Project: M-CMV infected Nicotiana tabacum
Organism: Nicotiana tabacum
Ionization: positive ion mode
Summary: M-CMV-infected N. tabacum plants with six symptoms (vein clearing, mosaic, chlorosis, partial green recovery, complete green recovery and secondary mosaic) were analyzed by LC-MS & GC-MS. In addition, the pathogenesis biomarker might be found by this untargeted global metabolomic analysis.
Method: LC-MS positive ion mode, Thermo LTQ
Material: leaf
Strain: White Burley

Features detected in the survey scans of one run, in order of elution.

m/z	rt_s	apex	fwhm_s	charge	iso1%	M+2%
316.1	161	1.9e4	3	-	-	-
290.0	161	1.5e4	4	-	-	-
519.4	161	1.2e4	2	-	-	-
333.2	161	4.5e4	2	1	32	-
302.2	161	2.1e4	2	-	-	-
347.4	161	5.2e4	3	1	38	-
357.4	161	5.1e4	2	-	-	-
150.1	161	4.8e4	8	-	-	-
536.2	161	4.1e4	2	1	44	28
713.7	161	2.3e4	3	1	44	-
339.3	161	1.5e4	2	-	-	-
436.2	161	1.4e4	4	-	-	-
380.1	161	1.3e4	2	-	-	-
174.1	162	5.0e4	2	-	-	-
212.2	162	2.4e4	2	-	-	-
337.3	162	1.5e4	3	-	-	-
407.2	162	1.6e4	3	1	38	-
707.5	162	1.4e4	1	-	-	-
327.4	163	1.2e4	3	-	-	-
457.4	163	3.1e4	2	-	-	-
838.6	163	1.8e4	2	1	48	-
295.3	163	1.5e4	4	-	-	-
158.2	163	1.5e4	4	-	-	-
162.1	163	1.3e4	4	-	-	-
381.3	163	1.2e4	3	-	-	-
414.3	164	3.5e4	2	-	-	-
465.3	164	3.1e4	2	1	32	-
415.5	164	1.8e4	2	-	-	-
460.3	164	1.6e4	3	-	-	-
419.3	164	3.8e4	2	-	-	-
541.2	164	2.1e4	2	-	-	-
90.1	164	1.7e4	6	-	-	-
286.3	164	1.4e4	4	-	-	-
725.5	164	1.3e4	5	-	-	-
404.2	164	1.3e4	3	-	-	-
92.0	164	1.2e4	6	-	-	-
377.4	165	3.4e4	2	-	-	-
716.3	165	2.6e4	2	-	-	-
519.2	165	1.8e4	3	-	-	-
378.3	165	1.7e4	2	-	-	-
210.1	165	1.7e4	5	-	-	-
675.8	165	1.6e4	3	-	-	-
640.8	165	1.6e4	6	1	44	-
468.4	165	3.4e4	2	1	33	27
675.5	165	1.8e4	3	1	69	-
499.3	165	6.2e4	2	1	37	17
386.2	165	4.1e4	2	1	34	-
321.1	165	3.8e4	5	-	-	-
490.4	165	3.1e4	2	-	-	-
489.3	165	2.3e4	5	-	-	-
427.4	165	2.2e4	5	-	-	-
309.2	165	1.9e4	3	-	-	-
455.4	165	1.5e4	2	-	-	-
477.3	165	1.2e4	3	-	-	-
479.0	166	6.1e4	2	-	-	-
398.1	166	4.2e4	3	-	-	-
853.9	166	3.6e4	2	1	70	-
616.1	166	3.2e4	2	1	39	-
486.0	166	2.7e4	2	-	-	-
482.3	166	2.7e4	2	-	-	-
488.1	166	2.5e4	2	-	-	-
233.3	166	2.0e4	3	-	-	-
653.2	166	2.0e4	3	-	-	-
636.3	166	1.8e4	2	-	-	-
272.2	166	1.5e4	5	-	-	-
652.1	166	1.5e4	2	-	-	-
622.1	166	1.5e4	2	-	-	-
311.3	166	1.5e4	3	-	-	-
719.3	166	1.2e4	4	-	-	-
508.1	166	6.7e4	2	1	29	-
479.9	166	6.1e4	2	1	13	-
231.1	166	3.8e4	2	-	-	-
231.8	166	3.8e4	1	-	-	-
618.3	166	3.1e4	2	-	-	-
852.9	166	3.0e4	2	-	-	-
510.2	166	2.7e4	2	-	-	-
620.3	166	2.7e4	2	-	-	-
656.0	166	2.3e4	2	-	-	-
654.1	166	2.1e4	2	-	-	-
561.5	166	2.1e4	2	1	21	-
738.3	166	2.0e4	2	-	-	-
154.2	166	1.9e4	2	-	-	-
340.3	166	1.9e4	2	-	-	-
382.2	166	1.7e4	2	-	-	-
655.1	166	1.7e4	2	-	-	-
597.3	166	1.6e4	3	-	-	-
487.2	166	1.4e4	3	-	-	-
606.1	166	1.4e4	2	-	-	-
467.5	166	1.3e4	3	-	-	-
594.2	166	1.3e4	3	-	-	-
554.0	166	1.3e4	3	-	-	-
156.2	166	1.2e4	4	-	-	-
82.9	167	3.1e4	2	-	-	-
385.3	167	2.0e4	2	-	-	-
538.1	167	1.8e4	3	-	-	-
590.8	167	1.7e4	4	-	-	-
383.7	167	1.4e4	3	-	-	-
419.3	167	4.8e4	2	1	27	-
596.2	167	1.6e4	3	-	-	-
350.4	167	1.4e4	4	-	-	-
590.3	167	1.3e4	3	-	-	-
333.8	167	1.3e4	2	-	-	-
500.1	167	1.3e4	3	-	-	-
608.2	167	1.2e4	5	-	-	-
583.2	167	1.2e4	3	-	-	-
160.2	167	1.6e4	13	-	-	-
431.5	168	3.1e4	3	-	-	-
194.1	168	1.6e4	12	-	-	-
681.3	168	1.5e4	2	-	-	-
430.4	168	5.7e4	2	-	-	-
282.2	168	1.9e4	2	-	-	-
379.3	168	1.4e4	4	-	-	-
258.2	168	1.3e4	6	-	-	-
283.3	168	1.3e4	2	-	-	-
983.7	168	1.3e4	3	-	-	-
162.1	168	1.2e4	3	-	-	-
358.3	169	5.6e4	2	-	-	-
374.2	169	2.7e4	2	-	-	-
423.6	169	2.0e4	2	-	-	-
291.1	169	1.4e4	3	-	-	-
496.3	169	1.3e4	3	-	-	-
429.4	169	5.6e4	2	-	-	-
353.2	169	4.7e4	2	1	31	-
105.9	169	4.1e4	17	-	-	-
209.2	169	2.4e4	2	-	-	-
174.1	169	2.3e4	5	-	-	-
114.1	169	1.6e4	12	-	-	-
328.3	169	1.4e4	4	-	-	-
405.3	170	4.5e4	3	-	-	-
173.1	170	2.1e4	3	-	-	-
442.2	170	2.0e4	3	-	-	-
452.1	170	1.3e4	3	-	-	-
375.3	170	5.0e4	2	-	-	-
266.1	170	4.1e4	2	-	-	-
311.6	170	2.5e4	2	-	-	-
401.2	170	2.2e4	3	-	-	-
240.2	170	1.5e4	5	-	-	-
377.4	170	1.5e4	5	-	-	-
444.8	170	1.3e4	2	-	-	-
335.4	170	1.2e4	2	-	-	-
724.9	170	1.2e4	3	-	-	-
340.4	170	5.6e4	2	1	36	13
317.2	170	5.5e4	2	-	-	-
398.2	170	4.2e4	2	-	-	-
339.4	170	3.6e4	2	-	-	-
318.2	170	2.1e4	2	-	-	-
403.3	170	1.8e4	2	-	-	-
271.3	170	1.4e4	3	-	-	-
400.4	170	1.3e4	2	-	-	-
397.4	170	1.2e4	3	-	-	-
348.1	170	1.2e4	3	-	-	-
448.2	170	1.2e4	2	-	-	-
257.2	171	6.1e4	2	-	-	-
195.2	171	3.1e4	5	-	-	-
473.4	171	1.3e4	3	-	-	-
471.4	171	1.2e4	3	-	-	-
604.5	172	2.0e4	3	-	-	-
827.2	172	1.5e4	2	1	33	-
416.4	172	4.5e4	2	1	31	-
488.2	172	4.5e4	3	1	39	-
188.1	172	4.2e4	4	-	-	-
337.2	172	2.8e4	2	-	-	-
493.3	172	2.7e4	2	1	42	18
392.1	172	2.2e4	11	-	-	-
487.5	172	2.2e4	3	-	-	-
362.2	172	1.8e4	3	-	-	-
438.3	172	1.6e4	3	-	-	-
236.1	172	1.3e4	6	-	-	-
367.5	172	1.3e4	5	-	-	-
364.2	172	1.2e4	3	-	-	-
562.9	173	3.0e4	2	-	-	-
105.1	173	2.9e4	8	-	-	-
356.1	173	2.4e4	2	-	-	-
292.3	173	2.0e4	2	-	-	-
361.3	173	1.4e4	4	-	-	-
355.4	173	1.3e4	2	-	-	-
462.6	173	1.3e4	3	-	-	-
286.2	173	2.6e4	2	-	-	-
505.2	173	1.7e4	5	-	-	-
692.2	173	1.3e4	3	-	-	-
178.1	174	6.1e4	2	1	21	-
222.1	174	4.2e4	2	-	-	-
209.2	174	4.0e4	2	-	-	-
523.2	174	3.2e4	2	1	32	22
553.2	174	2.5e4	2	1	39	-
373.3	174	2.5e4	2	-	-	-
395.3	174	2.2e4	3	-	-	-
809.7	174	1.9e4	2	-	-	-
227.1	174	1.6e4	4	-	-	-
578.5	174	1.5e4	14	-	-	-
522.2	174	1.4e4	9	-	-	-
238.2	174	1.4e4	2	-	-	-
317.2	174	6.4e4	2	-	-	-
705.5	174	6.2e4	2	1	47	15
699.7	174	2.9e4	2	-	-	-
368.2	174	2.4e4	3	-	-	-
380.0	174	2.2e4	2	-	-	-
326.2	174	1.8e4	2	-	-	-
394.2	174	1.6e4	3	-	-	-
115.1	174	1.6e4	48	-	-	-
